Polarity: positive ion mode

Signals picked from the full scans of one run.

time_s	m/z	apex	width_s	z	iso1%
43	100.028	6.0e1	5	-	-
43	147.056	5.8e1	4	-	-
43	757.826	5.8e1	4	1	58
43	704.793	5.3e1	4	-	-
43	785.822	5.1e1	3	-	-
43	786.808	4.9e1	4	-	-
43	582.901	4.6e1	4	-	-
43	475.783	4.3e1	3	-	-
43	497.920	4.1e1	4	-	-
43	133.003	3.4e1	4	-	-
43	680.825	3.2e1	2	1	68
43	872.807	3.1e1	3	-	-
43	698.880	3.1e1	3	-	-
43	683.838	3.1e1	3	-	-
43	942.799	2.0e1	4	-	-
43	813.337	1.8e1	3	-	-
43	931.783	1.6e1	2	-	-
43	998.301	1.2e1	3	-	-
43	599.360	1.2e1	4	-	-
43	756.846	5.9e1	3	-	-
43	127.028	5.7e1	4	-	-
43	110.268	5.7e1	3	-	-
43	452.906	5.6e1	3	-	-
43	481.862	5.5e1	3	-	-
43	611.890	5.4e1	3	-	-
43	301.910	5.3e1	3	-	-
43	558.846	5.0e1	3	-	-
43	900.788	4.7e1	4	-	-
43	754.862	4.7e1	4	-	-
43	152.042	3.2e1	3	-	-
43	110.313	3.2e1	3	-	-
43	842.821	3.1e1	3	-	-
43	585.884	3.1e1	3	-	-
43	116.990	3.0e1	2	-	-
43	398.837	2.5e1	3	-	-
43	512.810	2.4e1	3	-	-
43	156.021	2.0e1	5	-	-
43	957.815	1.9e1	4	-	-
43	186.964	1.2e1	4	-	-
44	443.889	4.9e1	3	-	-
44	445.848	4.4e1	4	-	-
44	298.947	3.5e1	4	-	-
44	714.809	3.1e1	3	-	-
44	153.039	3.0e1	4	-	-
44	567.853	2.6e1	3	-	-
44	844.798	2.2e1	3	-	-
44	227.991	1.7e1	3	-	-
44	285.903	5.8e1	3	-	-
44	189.104	4.4e1	4	-	-
44	787.800	3.0e1	4	-	-
44	115.993	2.4e1	5	-	-
44	151.957	1.5e1	4	-	-
48	1008.474	5.3e1	2	-	-
50	348.785	5.4e1	4	-	-
51	285.021	3.5e1	3	-	-
52	177.067	4.4e1	3	-	-
53	220.042	1.8e1	3	-	-
55	193.076	5.7e1	3	-	-
55	115.043	4.2e1	2	-	-
55	109.031	3.3e1	4	-	-
56	1006.321	4.6e1	2	-	-
56	1579.500	4.3e1	3	-	-
56	451.057	2.8e1	5	-	-
56	160.106	2.4e1	3	-	-
56	106.054	1.6e1	7	-	-
56	1749.567	6.0e1	3	-	-
56	322.093	6.0e1	3	-	-
56	738.159	5.9e1	3	-	-
56	1578.978	5.3e1	3	-	-
56	381.557	4.1e1	3	-	-
56	441.105	4.1e1	4	-	-
56	157.018	3.0e1	7	-	-
56	133.065	1.8e1	3	-	-
57	264.025	5.8e1	8	-	-
57	134.050	5.4e1	6	-	-
57	739.163	4.6e1	3	-	-
57	185.013	4.5e1	2	-	-
57	645.173	3.3e1	3	-	-
57	1543.349	5.2e1	3	-	-
57	1185.278	2.5e1	6	-	-
57	175.123	2.0e1	7	-	-
58	1239.205	4.6e1	2	-	-
58	244.999	5.6e1	4	-	-
58	624.065	3.7e1	3	-	-
58	553.069	2.8e1	7	-	-
59	396.043	3.1e1	6	-	-
59	519.013	3.5e1	5	-	-
59	127.040	3.2e1	4	-	-
60	105.113	2.1e1	6	-	-
60	537.084	1.9e1	6	-	-
60	457.015	1.7e1	4	-	-
60	174.895	2.3e1	6	-	-
61	462.182	1.4e1	5	-	-
61	258.126	1.2e1	4	-	-
61	708.208	1.1e1	4	-	-
62	531.070	2.7e1	7	-	-
62	397.051	1.5e1	5	-	-
62	115.040	1.4e1	3	-	-
62	1065.323	1.4e1	4	-	-
62	499.121	3.7e1	11	-	-
62	127.045	3.7e1	4	-	-
62	493.045	1.1e1	3	-	-
63	490.183	4.7e1	5	-	-
63	448.181	2.0e1	5	-	-
63	525.163	1.7e1	4	-	-
63	106.053	1.2e1	4	-	-
63	775.137	1.1e1	3	-	-
63	558.091	1.1e1	7	-	-
63	476.174	4.4e1	5	-	-
63	738.148	3.4e1	6	-	-
63	335.073	2.4e1	6	-	-
63	163.069	9.4e0	3	-	-
64	348.076	2.2e1	4	-	-
64	189.040	1.5e1	5	-	-
64	533.064	1.2e1	3	-	-
64	463.074	3.4e1	9	-	-
64	509.057	1.3e1	5	-	-
65	245.005	1.2e1	5	-	-
65	368.011	1.2e1	7	-	-
66	127.041	3.0e1	5	-	-
66	130.054	4.7e1	16	-	-
66	230.996	2.7e1	5	-	-
66	189.044	2.1e1	7	-	-
66	476.169	2.0e1	4	-	-
66	115.043	1.7e1	5	-	-
66	141.964	1.2e1	5	-	-
66	175.125	1.1e1	7	-	-
67	364.058	1.2e1	4	-	-
67	139.042	1.3e1	4	-	-
67	133.060	1.2e1	6	-	-
68	157.016	3.7e1	15	-	-
68	123.050	3.3e1	6	-	-
68	138.061	1.4e1	4	-	-
69	205.962	2.0e1	5	-	-
69	210.940	1.2e1	3	-	-
69	166.071	1.2e1	6	-	-
69	293.066	1.2e1	3	-	-
70	396.038	2.4e1	6	-	-
70	205.955	1.4e1	6	-	-
70	335.996	1.4e1	5	-	-
71	363.006	2.4e1	3	-	-
71	589.096	1.3e1	4	-	-
72	165.063	3.7e1	9	-	-
72	115.046	1.6e1	10	-	-
72	231.002	4.3e1	7	-	-
72	557.127	2.0e1	6	-	-
73	130.974	1.0e1	4	-	-
73	545.135	9.1e0	11	-	-
74	147.082	3.1e1	9	-	-
74	102.096	1.4e1	3	-	-
74	158.968	1.1e1	4	-	-
75	123.054	3.7e1	4	-	-
75	261.050	2.7e1	6	-	-
75	589.087	2.0e1	4	-	-
75	143.039	1.7e1	7	-	-
75	127.040	2.6e1	9	-	-
75	149.064	9.1e0	6	-	-
76	169.016	1.1e1	7	-	-
76	182.084	9.5e0	4	-	-
77	148.064	5.9e1	14	-	-
77	139.006	3.2e1	8	-	-
77	113.969	1.9e1	3	-	-
77	738.135	1.2e1	3	-	-
78	138.061	1.3e1	7	-	-
78	128.078	1.4e1	2	-	-
79	174.080	3.0e1	3	-	-
79	102.056	1.3e1	8	-	-
79	136.064	6.1e1	5	-	-
79	152.061	6.0e1	4	-	-
79	460.211	4.9e1	2	-	-
79	101.028	1.5e1	6	-	-
80	261.064	5.0e1	4	-	-
80	112.054	4.2e1	2	-	-
81	102.095	1.1e1	5	-	-
81	165.059	4.6e1	5	-	-
81	393.998	1.4e1	6	-	-
82	115.042	2.1e1	17	-	-
82	215.026	1.8e1	6	-	-
82	544.068	1.3e1	5	-	-
83	134.046	2.0e1	8	-	-
84	127.044	2.4e1	5	-	-
84	269.975	1.2e1	3	-	-
85	141.965	3.1e1	12	-	-
85	492.176	2.1e1	3	-	-
85	290.140	1.2e1	4	-	-
86	408.010	1.6e1	6	-	-
86	113.970	1.1e1	6	-	-
86	104.056	3.2e1	6	-	-
86	191.023	1.9e1	3	-	-
87	182.087	1.6e1	7	-	-
87	166.058	1.1e1	4	-	-
87	171.025	9.1e0	4	-	-
88	128.959	9.1e0	5	-	-
88	118.089	9.1e0	5	-	-
89	664.135	2.3e1	4	-	-
89	189.045	2.2e1	6	-	-
89	449.984	5.9e1	4	-	-
89	589.073	2.3e1	5	-	-
89	171.029	1.3e1	5	-	-
89	463.996	9.7e0	4	-	-
90	143.037	5.6e1	6	-	-
90	125.028	5.5e1	3	-	-
90	141.020	5.5e1	2	-	-
90	222.067	5.5e1	4	-	-
90	450.992	4.8e1	4	-	-
90	405.992	4.3e1	4	-	-
90	247.135	3.0e1	5	-	-
90	187.034	2.6e1	3	-	-
90	431.041	2.1e1	3	-	-
90	185.009	2.0e1	3	-	-
90	347.983	1.5e1	3	-	-
90	147.080	1.5e1	6	-	-
90	123.016	1.4e1	4	-	-
90	121.069	1.2e1	4	-	-
90	175.029	3.3e1	4	-	-
90	442.988	2.0e1	4	-	-
90	134.051	1.5e1	3	-	-
91	440.989	4.7e1	5	-	-
91	338.191	3.8e1	5	-	-
91	187.109	2.2e1	7	-	-
91	408.032	1.6e1	5	-	-
91	409.034	4.4e1	4	-	-
91	314.981	1.5e1	8	-	-
92	406.161	5.5e1	2	-	-
92	148.066	2.9e1	5	-	-
92	102.097	1.6e1	9	-	-
92	201.960	1.4e1	5	-	-
92	427.017	1.2e1	6	-	-
93	338.096	3.8e1	4	-	-
93	382.021	1.7e1	5	-	-
94	120.069	1.0e1	5	-	-
94	134.044	1.0e1	4	-	-
94	166.070	1.9e1	4	-	-
95	115.040	1.4e1	9	-	-
95	246.156	1.2e1	5	-	-
95	256.139	2.7e1	5	-	-
96	348.081	3.3e1	5	-	-
96	228.972	1.8e1	3	-	-
96	170.088	1.3e1	4	-	-
96	124.049	1.2e1	2	-	-
97	263.019	1.6e1	4	-	-
97	141.968	4.6e1	5	-	-
97	130.974	1.4e1	6	-	-
97	121.068	1.2e1	6	-	-
97	157.025	1.2e1	4	-	-
97	153.046	1.1e1	6	-	-
97	183.090	1.0e1	5	-	-
98	211.974	1.5e1	6	-	-
99	130.052	4.5e1	8	-	-
99	245.008	1.3e1	6	-	-
99	158.969	1.9e1	7	-	-
100	102.090	1.1e1	5	-	-
102	381.091	3.6e1	6	-	-
104	141.964	5.8e1	18	1	14
104	524.200	3.2e1	4	-	-
104	127.043	2.4e1	8	-	-
104	117.941	1.1e1	4	-	-
105	207.039	1.0e1	4	-	-
105	183.091	9.1e0	3	-	-
106	186.968	1.3e1	4	-	-
106	102.097	1.3e1	7	-	-
107	348.074	4.1e1	4	-	-
108	121.068	3.6e1	4	-	-
108	147.051	2.3e1	5	-	-
108	143.037	9.1e0	7	-	-
109	696.080	5.8e1	2	-	-
109	290.573	2.8e1	4	-	-
109	190.078	2.2e1	4	-	-
109	409.098	1.6e1	3	-	-
109	364.067	1.3e1	4	-	-
109	324.086	1.1e1	3	-	-
109	172.061	1.5e1	4	-	-
109	155.011	1.4e1	10	-	-
109	278.578	1.2e1	3	-	-
110	816.295	3.4e1	2	-	-
110	313.581	2.8e1	3	-	-
110	113.968	2.8e1	9	-	-
110	169.017	2.0e1	3	-	-
110	215.147	1.3e1	4	-	-
111	420.181	1.8e1	3	-	-
112	205.041	3.6e1	6	-	-
112	275.022	2.9e1	7	-	-
112	145.014	1.2e1	5	-	-
112	115.044	1.1e1	2	-	-
112	147.048	6.1e1	5	-	-
113	289.981	5.3e1	5	-	-
113	119.054	3.8e1	5	-	-
113	275.568	3.5e1	3	-	-
113	409.089	2.5e1	4	-	-
113	189.956	2.4e1	3	-	-
113	152.060	5.3e1	3	-	-
113	328.158	1.8e1	3	-	-
113	148.055	1.4e1	4	-	-
114	219.140	4.9e1	6	-	-
114	298.572	4.6e1	3	-	-
114	152.064	3.2e1	3	-	-
114	217.959	2.2e1	6	-	-
114	361.011	2.1e1	3	-	-
114	221.096	2.0e1	4	-	-
115	102.096	1.9e1	5	-	-
115	159.032	3.5e1	7	-	-
115	189.127	3.0e1	4	-	-
115	142.054	2.4e1	5	-	-
116	169.017	4.1e1	4	-	-
117	462.260	3.5e1	4	-	-
117	252.075	1.4e1	3	-	-
118	357.220	1.4e1	3	-	-
119	121.068	3.0e1	4	-	-
119	917.336	1.1e1	4	-	-
120	102.095	1.5e1	4	-	-
120	322.099	1.5e1	4	-	-
120	111.026	1.2e1	6	-	-
121	702.135	1.9e1	3	-	-
123	193.140	1.6e1	4	-	-
123	474.223	2.2e1	3	-	-
123	137.051	1.7e1	3	-	-
124	186.081	2.4e1	5	-	-
126	155.008	1.5e1	8	-	-
127	184.068	2.9e1	3	-	-
127	102.095	1.9e1	6	-	-
127	316.149	1.4e1	3	-	-
128	171.030	2.0e1	3	-	-
129	422.113	3.7e1	5	-	-
130	123.046	2.0e1	3	-	-
130	143.036	1.0e1	4	-	-
131	185.984	1.1e1	3	-	-
131	113.968	4.9e1	54	-	-
131	145.052	1.7e1	3	-	-
132	568.153	4.4e1	5	-	-
133	148.064	1.4e1	4	-	-
133	276.152	1.1e1	3	-	-
133	158.968	3.3e1	13	-	-
133	304.157	1.6e1	4	-	-
134	150.062	2.9e1	3	-	-
134	186.962	2.0e1	4	-	-
135	306.049	2.3e1	2	-	-
136	323.068	2.0e1	3	-	-
136	239.107	2.3e1	4	-	-
136	128.957	2.1e1	18	-	-
136	161.091	1.2e1	5	-	-
137	141.056	1.6e1	5	-	-
138	538.139	4.0e1	5	-	-
139	113.971	3.6e1	9	-	-
139	102.097	1.7e1	6	-	-
139	166.088	1.7e1	4	-	-
139	348.077	1.0e1	7	-	-
139	155.011	2.3e1	4	-	-
139	130.972	2.1e1	22	-	-
140	388.226	3.4e1	4	-	-
140	331.206	2.6e1	2	-	-
141	139.039	2.5e1	5	-	-
141	114.969	1.0e1	4	-	-
143	179.056	3.5e1	6	-	-
144	158.966	4.5e1	9	-	-
144	275.115	1.0e1	6	-	-
144	166.091	1.9e1	6	-	-
145	128.956	2.3e1	12	-	-
145	535.143	4.7e1	4	-	-
145	321.103	4.1e1	3	-	-
145	215.146	3.8e1	3	-	-
145	328.206	3.5e1	5	-	-
145	121.089	1.2e1	3	-	-
145	111.022	1.1e1	4	-	-
146	169.055	5.0e1	6	-	-
146	171.038	1.4e1	2	-	-
147	554.460	9.1e0	5	-	-
149	443.175	2.2e1	4	-	-
149	348.182	1.2e1	4	-	-
150	116.075	2.7e1	3	-	-
151	295.096	1.5e1	3	-	-
152	318.177	2.6e1	4	-	-
153	103.056	4.5e1	3	-	-
153	322.209	3.4e1	4	-	-
153	482.214	2.9e1	3	-	-
153	149.063	4.1e1	4	-	-
153	107.052	2.3e1	4	-	-
154	452.186	2.9e1	4	-	-
155	395.139	3.9e1	3	-	-
156	745.373	6.1e1	2	-	-
156	158.007	1.3e1	3	-	-
157	158.969	4.4e1	5	-	-
157	128.959	2.9e1	7	-	-
158	390.201	2.7e1	5	-	-
158	200.140	1.1e1	3	-	-
159	227.106	3.1e1	3	-	-
159	217.115	1.7e1	5	-	-
159	155.000	1.6e1	6	-	-
160	261.053	4.9e1	5	-	-
161	158.966	4.3e1	15	-	-
161	449.231	1.6e1	4	-	-
162	202.117	4.9e1	3	-	-
162	128.954	2.2e1	7	-	-
162	422.165	4.3e1	3	-	-
163	111.027	1.8e1	8	-	-
164	173.132	4.5e1	3	-	-
164	290.181	3.6e1	3	-	-
164	130.974	2.3e1	5	-	-
164	495.244	9.3e0	5	-	-
165	141.962	5.8e1	5	-	-
165	664.162	9.1e0	5	-	-
